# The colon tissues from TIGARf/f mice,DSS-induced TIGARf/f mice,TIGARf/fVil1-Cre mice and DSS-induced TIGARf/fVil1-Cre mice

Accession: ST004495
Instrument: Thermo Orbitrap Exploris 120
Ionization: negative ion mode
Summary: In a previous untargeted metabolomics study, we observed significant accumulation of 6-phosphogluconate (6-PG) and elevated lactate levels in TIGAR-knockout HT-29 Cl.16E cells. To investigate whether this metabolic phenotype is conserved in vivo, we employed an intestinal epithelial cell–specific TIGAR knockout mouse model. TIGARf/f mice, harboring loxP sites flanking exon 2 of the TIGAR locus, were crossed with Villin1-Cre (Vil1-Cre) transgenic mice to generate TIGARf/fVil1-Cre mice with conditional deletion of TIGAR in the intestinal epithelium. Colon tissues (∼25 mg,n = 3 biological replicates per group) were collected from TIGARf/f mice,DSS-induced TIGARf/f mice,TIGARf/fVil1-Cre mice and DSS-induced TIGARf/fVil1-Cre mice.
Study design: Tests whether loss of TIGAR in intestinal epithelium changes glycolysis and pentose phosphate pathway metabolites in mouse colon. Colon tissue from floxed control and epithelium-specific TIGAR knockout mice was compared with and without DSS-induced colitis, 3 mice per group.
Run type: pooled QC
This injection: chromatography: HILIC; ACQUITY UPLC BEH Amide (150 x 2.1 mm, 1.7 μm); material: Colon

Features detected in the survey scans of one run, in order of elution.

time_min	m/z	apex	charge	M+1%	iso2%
5.78	809.018	2.8e5	-	-	-
5.78	74.025	2.6e5	-	-	-
5.78	1021.092	2.4e5	-	-	-
5.78	934.033	1.8e5	-	-	-
5.79	793.045	2.4e5	-	-	-
5.79	684.003	2.2e5	-	-	-
5.79	668.030	1.6e5	-	-	-
5.79	418.000	5.8e5	-	-	-
5.79	543.015	4.3e5	-	-	-
5.79	580.971	3.7e5	-	-	-
5.79	217.083	1.9e5	-	-	-
5.79	831.000	1.5e5	-	-	-
5.80	114.056	1.2e6	1	7	-
5.80	206.010	1.1e6	1	4	7
5.80	139.026	7.1e5	-	-	-
5.80	564.997	2.9e5	-	-	-
5.80	118.993	2.4e5	-	-	-
5.80	396.218	2.1e5	1	34	-
5.80	515.977	1.7e5	-	-	-
5.80	89.024	1.2e6	-	-	-
5.80	398.123	1.8e5	-	-	-
5.81	112.986	1.2e6	-	-	-
5.81	158.939	2.9e5	-	-	-
5.81	83.025	2.4e5	-	-	-
5.81	224.959	2.4e5	-	-	-
5.81	167.878	2.3e5	-	-	-
5.81	370.016	1.8e5	-	-	-
5.81	288.014	1.6e5	-	-	-
5.81	341.083	5.4e5	1	11	-
5.81	96.020	4.5e5	-	-	-
5.81	314.065	1.7e5	-	-	-
5.81	162.982	1.6e5	-	-	-
5.82	409.311	1.2e6	1	31	6
5.82	278.088	3.9e5	1	10	-
5.82	204.078	2.7e5	-	-	-
5.82	221.031	3.2e5	-	-	-
5.82	325.089	2.3e5	1	11	-
5.82	275.032	2.2e5	-	-	-
5.82	169.878	1.9e5	-	-	-
5.83	85.004	1.2e6	-	-	-
5.83	119.976	9.0e5	-	-	-
5.83	210.038	5.6e5	1	9	-
5.83	119.017	4.8e5	-	-	-
5.84	156.991	8.5e5	-	-	-
5.85	162.940	1.9e5	-	-	-
5.86	143.991	6.9e5	-	-	-
5.87	154.947	2.2e5	-	-	-
5.88	103.040	1.6e5	-	-	-
5.88	322.069	5.9e5	1	9	-
5.88	119.017	4.4e5	-	-	-
5.88	120.032	3.4e5	-	-	-
5.88	118.993	2.0e5	-	-	-
5.89	319.095	7.7e5	1	12	5
5.89	93.021	2.1e5	-	-	-
5.91	172.958	2.4e5	-	-	-
5.92	143.991	7.2e5	-	-	-
5.92	132.030	2.2e5	-	-	-
5.93	119.017	3.6e5	-	-	-
5.94	120.032	3.4e5	1	6	-
5.94	89.024	7.0e5	-	-	-
5.94	93.021	2.1e5	-	-	-
5.94	360.071	1.9e5	1	14	-
5.95	120.032	3.3e5	1	6	-
5.95	119.947	1.8e5	-	-	-
5.96	143.991	6.9e5	-	-	-
5.96	181.029	4.8e5	1	7	-
5.96	119.017	3.7e5	-	-	-
5.96	116.973	2.3e5	-	-	-
5.97	495.170	2.6e5	1	21	9
5.97	116.929	1.5e5	-	-	-
5.99	143.991	7.4e5	-	-	-
5.99	232.925	1.5e5	-	-	-
5.99	132.868	1.5e5	-	-	-
6.00	139.051	1.7e5	-	-	-
6.01	143.991	1.1e6	-	-	-
6.01	498.355	6.1e5	1	31	-
6.01	119.976	2.4e5	-	-	-
6.01	83.025	1.8e5	-	-	-
6.01	72.993	1.5e5	-	-	-
6.02	87.009	7.9e5	-	-	-
6.02	124.001	3.5e5	-	-	-
6.02	470.324	3.3e5	-	-	-
6.02	194.989	1.9e5	-	-	-
6.02	442.291	1.8e5	-	-	-
6.02	754.973	1.7e5	-	-	-
6.03	403.000	7.2e5	-	-	-
6.03	299.006	6.7e5	-	-	-
6.03	485.003	1.0e6	-	-	-
6.03	509.021	7.1e5	-	-	-
6.03	463.012	6.8e5	-	-	-
6.03	472.004	6.8e5	-	-	-
6.03	932.027	9.6e5	-	-	-
6.03	627.018	7.8e5	-	-	-
6.03	813.015	7.7e5	-	-	-
6.03	345.015	6.6e5	-	-	-
6.03	891.026	6.6e5	2	64	-
6.03	492.990	6.3e5	-	-	-
6.03	838.042	6.1e5	-	-	-
6.03	554.007	5.9e5	-	-	-
6.03	545.015	5.9e5	-	-	-
6.03	116.972	5.3e5	-	-	-
6.03	410.987	5.2e5	-	-	-
6.03	1014.531	4.1e5	-	-	-
6.03	288.008	4.0e5	-	-	-
6.03	977.021	3.2e5	-	-	-
6.04	920.548	1.1e6	-	-	-
6.04	986.012	6.1e5	-	-	-
6.04	381.009	6.0e5	-	-	-
6.04	526.988	5.6e5	-	-	-
6.04	865.029	5.6e5	-	-	-
6.04	127.997	5.1e5	-	-	-
6.04	444.984	4.4e5	-	-	-
6.04	718.012	4.1e5	-	-	-
6.04	76.256	4.1e5	-	-	-
6.04	772.997	2.5e5	-	-	-
6.04	88.561	1.1e6	-	-	-
6.04	973.028	9.3e5	2	78	-
6.04	879.546	8.9e5	-	-	-
6.04	783.025	8.7e5	-	-	-
6.04	574.993	8.4e5	-	-	-
6.04	1014.030	7.1e5	-	-	-
6.04	70.449	6.7e5	-	-	-
6.04	106.784	5.0e5	-	-	-
6.04	196.994	4.9e5	-	-	-
6.04	709.021	4.3e5	-	-	-
6.04	280.979	4.3e5	-	-	-
6.04	534.016	4.2e5	-	-	-
6.04	470.054	4.2e5	-	-	-
6.04	867.017	4.0e5	-	-	-
6.04	995.042	3.4e5	-	-	-
6.04	137.759	3.2e5	-	-	-
6.04	263.012	2.9e5	-	-	-
6.04	452.015	2.9e5	-	-	-
6.04	117.258	2.6e5	-	-	-
6.05	821.002	1.3e6	1	26	-
6.05	1043.552	1.2e6	2	154	-
6.05	203.087	1.1e6	-	-	-
6.05	97.672	6.3e5	-	-	-
6.05	636.010	5.3e5	-	-	-
6.05	370.010	5.0e5	-	-	-
6.05	96.757	3.7e5	-	-	-
6.05	690.993	3.7e5	-	-	-
6.05	947.032	3.5e5	-	-	-
6.05	850.523	3.4e5	-	-	-
6.05	740.002	3.2e5	-	-	-
6.05	306.017	2.6e5	-	-	-
6.05	79.561	6.6e5	-	-	-
6.05	908.019	5.1e5	-	-	-
6.05	932.528	4.7e5	-	-	-
6.05	895.018	4.7e5	-	-	-
6.05	990.022	4.1e5	-	-	-
6.05	608.991	3.8e5	-	-	-
6.05	201.071	3.0e5	-	-	-
6.06	173.057	8.2e5	-	-	-
6.06	1031.024	3.6e5	-	-	-
6.06	93.021	3.5e5	-	-	-
6.06	99.006	3.3e5	-	-	-
6.06	82.004	2.9e5	-	-	-
6.06	362.981	4.6e5	-	-	-
6.07	904.009	4.0e5	-	-	-
6.07	822.006	2.8e5	-	-	-
6.07	242.043	7.9e5	-	-	-
6.07	120.032	5.5e5	-	-	-
6.07	427.018	5.4e5	-	-	-
6.07	850.023	4.5e5	-	-	-
6.08	225.995	8.2e5	-	-	-
6.08	862.004	2.2e5	-	-	-
6.08	112.923	1.7e5	-	-	-
6.08	738.999	1.2e6	-	-	-
6.08	944.005	2.4e5	-	-	-
6.08	800.015	2.1e5	-	-	-
6.08	791.024	2.0e5	-	-	-
6.08	73.030	1.8e5	-	-	-
6.08	98.025	1.7e5	-	-	-
6.09	102.056	1.8e5	-	-	-
6.09	320.997	3.8e5	-	-	-
6.10	119.976	1.4e5	-	-	-
6.10	234.976	2.6e5	-	-	-
6.10	1000.984	1.5e5	-	-	-
6.11	390.000	8.4e5	1	13	-
6.11	235.974	7.1e5	1	7	-
6.11	495.380	1.9e5	-	-	-
6.11	836.976	1.8e5	-	-	-
6.11	171.027	1.6e5	-	-	-
6.11	195.044	1.5e5	-	-	-
6.11	307.998	7.2e5	1	7	-
6.11	323.045	1.5e5	-	-	-
6.12	194.989	1.9e5	-	-	-
6.12	223.027	2.5e5	-	-	-
6.12	754.973	2.0e5	-	-	-
6.12	182.057	1.9e5	-	-	-
6.12	249.150	1.6e5	-	-	-
6.13	119.017	1.2e6	-	-	-
6.13	111.020	1.5e5	-	-	-
6.14	498.355	6.6e5	1	28	7
6.14	470.323	3.8e5	1	23	-
6.14	442.292	2.2e5	1	25	-
6.14	204.078	2.7e5	1	12	-
6.14	83.025	1.8e5	-	-	-
6.15	637.442	4.2e5	2	73	-
6.17	409.311	9.5e5	-	-	-
6.17	524.358	6.1e5	2	61	-
6.18	102.056	2.4e5	-	-	-
6.19	85.004	1.2e6	-	-	-
6.19	410.314	2.9e5	-	-	-
6.19	156.991	2.8e5	1	7	-
6.19	119.947	1.6e5	-	-	-
6.22	411.273	2.0e5	2	47	-
6.24	120.032	3.4e5	-	-	-
6.26	112.986	7.4e5	-	-	-
6.28	119.947	1.9e5	-	-	-
6.29	143.991	6.0e5	-	-	-
6.30	143.991	5.9e5	1	3	-
6.30	116.972	2.0e5	-	-	-
6.31	116.929	2.7e5	-	-	-
6.32	119.947	2.0e5	-	-	-
6.32	232.925	1.8e5	-	-	-
6.32	597.387	7.7e5	1	34	7
6.33	116.929	3.1e5	-	-	-
6.33	158.939	2.2e5	-	-	-
6.34	241.012	5.3e5	1	8	-
6.35	143.991	5.4e5	-	-	-
6.35	303.033	3.4e5	1	8	-
6.36	120.032	3.2e5	-	-	-
6.37	695.507	2.1e5	1	42	-
6.37	116.929	3.4e5	-	-	-
6.38	170.043	1.1e6	1	5	-
6.38	194.906	2.2e5	-	-	-
6.38	334.050	2.2e5	1	12	-
6.38	416.052	1.5e5	-	-	-
6.38	172.958	3.7e5	-	-	-
6.38	119.017	3.4e5	-	-	-
6.38	246.030	3.2e5	1	10	-
6.38	199.070	2.7e5	-	-	-
6.39	112.986	8.4e5	-	-	-
6.39	132.868	1.6e5	-	-	-
6.39	154.947	3.8e5	-	-	-
6.40	105.019	4.5e5	-	-	-
6.40	498.355	2.1e5	1	34	-
6.40	118.993	2.0e5	-	-	-
6.40	146.082	9.5e5	1	7	-
6.40	220.119	4.9e5	1	9	-
6.40	321.083	3.5e5	1	15	-
6.41	469.339	7.6e5	1	26	-
6.41	173.018	6.0e5	-	-	-
6.41	204.078	2.2e5	-	-	-
6.41	93.021	2.1e5	-	-	-
6.41	444.219	1.9e5	-	-	-
6.41	241.092	8.0e5	1	8	-
6.41	112.052	7.6e5	-	-	-
6.41	291.167	6.6e5	1	17	19
6.41	119.017	4.9e5	-	-	-
6.41	75.009	3.6e5	-	-	-
6.41	120.032	3.5e5	-	-	-
6.41	72.993	3.3e5	-	-	-
6.41	197.029	2.6e5	-	-	-
6.41	87.009	2.5e5	-	-	-
6.41	128.035	2.1e5	-	-	-
6.41	422.236	2.0e5	-	-	-
6.41	187.109	2.0e5	-	-	-
6.41	306.131	1.6e5	-	-	-
6.41	253.145	1.5e5	-	-	-
6.41	553.306	1.5e5	-	-	-
6.42	89.024	1.0e6	-	-	-
6.42	299.088	8.4e5	1	10	9
6.42	261.132	7.0e5	1	11	-
6.42	392.201	5.5e5	1	12	-
6.42	654.340	4.5e5	1	26	-
6.42	523.270	4.5e5	1	24	-
6.42	101.024	4.0e5	-	-	-
6.42	163.025	3.7e5	-	-	-
6.42	785.410	3.3e5	1	24	-
6.42	265.103	2.5e5	-	-	-
6.42	89.037	2.4e5	-	-	-
6.42	414.183	2.1e5	1	12	-
6.42	396.218	2.1e5	-	-	-
6.42	359.099	2.0e5	-	-	-
6.42	459.221	1.8e5	1	25	-
6.42	71.014	1.7e5	-	-	-
6.42	135.030	1.6e5	-	-	-
6.42	86.025	1.5e5	-	-	-
6.42	545.253	4.6e5	1	21	-
6.42	676.322	3.6e5	1	24	-
6.42	288.052	3.5e5	1	13	-
6.42	228.051	1.8e5	-	-	-
6.42	807.392	1.8e5	1	34	-
6.42	97.028	1.7e5	-	-	-
6.42	430.146	1.6e5	-	-	-
6.43	112.052	8.9e5	1	5	-
6.43	213.017	6.0e5	1	6	-
6.43	452.139	3.8e5	1	15	-
6.43	567.235	2.2e5	-	-	-
6.43	698.304	2.1e5	1	30	-
6.43	201.125	1.6e5	-	-	-
6.43	436.165	1.3e6	1	14	2
6.43	589.217	5.0e5	1	19	-
6.43	290.088	3.0e5	-	-	-
6.44	188.021	2.4e5	-	-	-
6.44	605.190	2.3e5	1	33	-
6.44	742.267	1.8e5	1	31	-
6.44	365.116	2.1e5	-	-	-
6.44	368.091	1.6e5	-	-	-
6.44	518.168	1.4e5	-	-	-
6.45	398.123	1.8e5	1	23	-
6.45	425.123	1.5e5	1	19	-
6.45	150.042	2.5e5	-	-	-
6.46	119.017	3.3e5	-	-	-
6.46	207.064	1.5e5	-	-	-
6.46	130.062	4.5e5	-	-	-
6.49	116.929	3.2e5	-	-	-
6.49	116.973	1.7e5	-	-	-
6.50	143.991	4.6e5	-	-	-
6.50	119.017	3.0e5	-	-	-
6.50	223.020	3.0e5	-	-	-
6.50	305.023	3.4e5	1	10	-
6.51	241.012	3.4e5	1	8	-
6.51	299.006	2.4e5	1	12	-
6.51	371.218	2.1e5	1	21	-
6.52	119.947	2.2e5	-	-	-
6.53	116.973	1.6e5	-	-	-
6.53	387.026	2.2e5	-	-	-
6.54	120.032	3.3e5	-	-	-
6.54	186.052	1.5e5	-	-	-
6.54	290.088	2.6e5	1	14	-
6.54	173.093	1.6e5	-	-	-
6.55	118.051	8.4e5	-	-	-
6.55	74.025	5.1e5	-	-	-
6.57	203.029	6.1e5	1	5	-
6.57	118.051	1.1e6	1	5	-
6.57	200.054	3.3e5	-	-	-
6.58	218.006	2.2e5	-	-	-
6.58	88.040	4.5e5	-	-	-
6.60	143.991	4.0e5	1	4	-
6.60	119.017	3.1e5	-	-	-
6.64	174.041	1.7e5	-	-	-
6.64	119.017	2.9e5	-	-	-
6.64	143.991	4.2e5	-	-	-
6.66	88.040	4.3e5	-	-	-
6.67	119.017	3.1e5	-	-	-
6.69	116.929	3.5e5	-	-	-
6.69	194.906	2.5e5	-	-	-
6.69	315.081	2.4e5	1	9	-
6.69	103.004	1.7e5	-	-	-
6.70	156.028	4.5e5	1	5	-
6.70	232.014	2.6e5	1	8	-
6.71	102.056	1.8e5	-	-	-
6.72	119.947	2.2e5	-	-	-
6.73	112.052	1.5e5	-	-	-
6.74	116.929	3.4e5	-	-	-
6.74	85.004	8.0e5	-	-	-
6.76	119.017	3.1e5	-	-	-
6.76	143.991	4.1e5	-	-	-
6.77	161.046	2.3e5	1	8	-
6.79	165.019	7.5e5	1	8	-
6.79	121.030	4.1e5	1	7	-
6.80	116.929	3.0e5	-	-	-
6.81	546.253	4.8e5	1	24	5
6.81	210.054	3.3e5	1	7	-
6.81	152.002	2.4e5	-	-	-
6.81	124.007	2.3e5	-	-	-
6.81	217.974	1.7e5	-	-	-
6.82	228.064	4.7e5	-	-	-
6.82	119.017	3.3e5	-	-	-
6.82	134.895	1.7e5	-	-	-
6.83	93.021	2.3e5	-	-	-
6.84	286.102	1.9e5	-	-	-
6.84	480.123	1.9e5	-	-	-
6.84	171.006	3.0e5	-	-	-
6.84	167.044	2.3e5	-	-	-
6.84	737.226	2.0e5	1	31	-
6.84	195.051	1.7e5	-	-	-
6.85	103.004	3.3e5	-	-	-
6.85	135.030	3.0e5	-	-	-
6.85	833.297	2.5e5	1	41	-
6.85	165.041	2.0e5	-	-	-
6.85	112.052	2.0e5	-	-	-
6.85	414.093	1.9e5	-	-	-
6.85	428.109	1.6e5	-	-	-
6.85	832.301	1.5e5	-	-	-
6.85	84.045	1.5e5	-	-	-
6.85	319.091	1.3e6	1	11	-
6.85	302.101	9.7e5	1	8	-
6.85	655.223	8.8e5	1	25	-
6.85	89.024	6.3e5	-	-	-
6.85	912.326	3.8e5	1	42	-
6.85	105.019	3.6e5	-	-	-
6.85	164.039	3.6e5	-	-	-
6.85	292.072	3.5e5	-	-	-
6.85	168.043	3.0e5	-	-	-
6.85	146.060	2.7e5	-	-	-
6.85	243.077	2.3e5	-	-	-
6.85	78.959	2.3e5	-	-	-
6.85	576.194	2.2e5	-	-	-
6.85	78.958	1.9e5	-	-	-
6.85	185.057	1.8e5	-	-	-
6.85	163.025	1.8e5	-	-	-
6.85	549.175	1.6e5	-	-	-
6.86	659.267	1.0e6	1	26	5
6.86	109.041	8.9e5	1	7	-
6.86	916.370	4.7e5	1	41	-
